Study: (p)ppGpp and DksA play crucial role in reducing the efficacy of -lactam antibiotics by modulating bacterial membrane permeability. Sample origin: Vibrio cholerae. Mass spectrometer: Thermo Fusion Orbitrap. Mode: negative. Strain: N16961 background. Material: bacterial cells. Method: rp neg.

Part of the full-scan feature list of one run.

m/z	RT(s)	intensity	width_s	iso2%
249.1497	648	3.7e4	5	-
665.4404	648	1.7e4	19	-
511.0014	648	6.4e3	11	-
747.4555	648	5.9e3	14	-
114.9896	648	5.0e3	9	-
761.5249	648	4.8e3	9	-
72.9929	648	4.5e3	12	-
299.2595	650	2.6e4	9	-
489.2143	650	2.2e4	7	-
91.0141	650	9.3e3	27	-
466.9964	650	7.0e3	14	-
371.0148	650	5.7e3	34	-
798.4522	652	1.7e4	19	-
483.0084	652	9.6e3	73	-
492.2736	652	8.1e3	14	-
389.0051	652	7.3e3	14	-
399.0093	652	7.0e3	55	-
792.4352	652	6.7e3	16	-
533.0051	652	6.7e3	11	-
430.9958	652	6.5e3	19	-
533.0421	652	4.6e3	16	-
535.0205	652	4.0e3	19	-
725.4727	654	2.7e4	18	-
291.2002	654	8.6e3	30	-
246.9811	654	6.8e3	44	-
666.4436	654	6.2e3	28	-
88.0038	654	5.9e3	44	-
329.0035	654	5.5e3	11	-
221.0043	654	5.1e3	14	-
220.9844	654	4.7e3	16	-
503.0141	654	4.5e3	11	-
700.4922	656	1.7e4	30	-
464.2785	656	1.5e4	14	-
218.9886	656	1.0e4	16	-
762.4027	656	7.1e3	18	-
662.2696	656	6.7e3	16	-
495.0279	656	6.7e3	35	-
432.9918	656	5.8e3	12	-
384.9934	656	5.7e3	11	-
645.0187	656	5.6e3	16	-
629.0244	656	5.5e3	14	-
521.0049	656	5.3e3	9	-
545.0243	656	5.1e3	12	-
565.0478	656	4.3e3	12	-
659.4663	657	2.8e4	74	-
91.0121	657	9.3e3	34	-
144.0665	657	7.0e3	27	-
529.0105	657	6.8e3	18	-
392.9974	657	5.8e3	11	-
547.0016	657	4.6e3	27	-
421.2361	659	3.1e4	7	-
529.3053	659	2.5e4	7	-
361.1670	659	1.9e4	7	-
447.0275	659	5.6e3	9	-
988.6694	661	3.2e4	12	-
321.2206	661	2.8e4	7	-
325.1115	661	2.4e4	18	-
437.2829	661	6.2e3	9	-
112.4394	661	5.5e3	7	-
265.0108	661	4.4e3	18	-
325.2389	663	1.9e4	16	-
146.9873	663	5.5e3	46	-
683.4924	664	1.3e4	7	-
133.0141	664	8.7e3	60	-
216.9930	664	6.4e3	12	-
134.8945	666	3.6e4	50	-
325.2576	666	2.8e4	12	-
326.7511	666	2.5e4	11	-
323.6290	666	2.3e4	11	-
325.1162	666	1.6e4	14	-
136.8915	666	1.2e4	48	-
323.6347	666	1.2e4	14	-
326.7453	666	1.0e4	12	-
81.4215	666	6.0e3	9	-
325.2448	668	1.4e4	14	-
325.1221	668	1.3e4	14	-
666.0601	668	9.9e3	11	-
461.1589	668	9.5e3	9	-
728.4486	668	8.2e3	19	-
743.4872	668	7.8e3	48	-
341.1794	668	7.3e3	11	-
347.0134	668	6.7e3	25	-
410.2355	668	5.5e3	9	-
236.9958	668	4.0e3	7	-
758.4974	670	2.3e4	11	-
325.2527	670	2.0e4	19	-
813.4903	670	1.6e4	12	-
678.4719	670	9.9e3	7	-
248.9606	670	8.0e3	21	-
153.8685	670	8.0e3	9	-
742.5400	670	7.2e3	12	-
365.1407	670	6.7e3	14	-
647.4565	670	5.8e3	30	-
804.4861	671	3.2e4	5	-
782.4959	671	2.2e4	16	-
218.9885	671	1.2e4	12	-
465.3046	671	8.6e3	16	-
301.0120	671	8.5e3	92	-
855.4617	671	8.5e3	7	-
145.9234	671	5.9e3	30	-
